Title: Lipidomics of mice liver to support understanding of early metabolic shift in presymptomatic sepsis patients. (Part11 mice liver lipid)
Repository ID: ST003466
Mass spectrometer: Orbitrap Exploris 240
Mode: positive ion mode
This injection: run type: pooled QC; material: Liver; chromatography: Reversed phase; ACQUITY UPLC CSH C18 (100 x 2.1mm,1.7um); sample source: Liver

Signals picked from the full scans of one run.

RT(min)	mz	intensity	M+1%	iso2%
4.38	429.089	1.2e6	38	21
4.38	503.887	8.5e5	51	-
4.38	762.109	4.7e5	-	-
4.38	711.111	3.8e5	-	-
4.39	727.143	3.5e6	71	57
4.39	788.196	3.0e6	76	-
4.39	767.135	2.0e6	71	64
4.39	852.230	2.0e6	-	-
4.40	731.246	3.4e6	-	-
4.40	733.244	1.1e6	-	-
4.40	745.154	9.3e5	69	63
4.40	709.168	7.0e5	-	-
4.40	836.254	4.6e5	74	66
4.40	577.127	4.3e5	52	27
4.41	758.276	2.8e6	67	53
4.41	780.191	2.0e6	62	53
4.41	632.223	5.7e5	48	38
4.41	747.259	3.7e5	54	-
4.41	778.539	3.5e5	51	-
4.42	788.543	6.4e5	47	-
4.43	223.059	5.7e5	-	-
4.44	535.170	1.6e6	47	38
4.44	221.084	1.5e6	-	-
4.44	1028.226	8.5e5	91	79
4.44	223.067	6.8e5	-	-
4.46	580.228	3.7e6	50	36
4.46	972.164	2.9e6	91	85
4.46	239.095	1.3e6	-	-
4.46	926.249	6.3e5	86	82
4.46	573.125	4.8e5	49	50
4.47	594.244	4.0e5	58	-
4.48	431.068	1.1e6	38	21
4.48	422.399	6.2e5	27	-
4.48	620.491	3.8e5	38	-
4.49	801.552	4.8e6	53	14
4.50	822.481	4.0e6	55	23
4.51	829.584	3.0e6	63	16
4.51	843.601	5.6e5	59	-
4.51	389.397	3.9e5	-	-
4.52	714.249	1.3e6	60	39
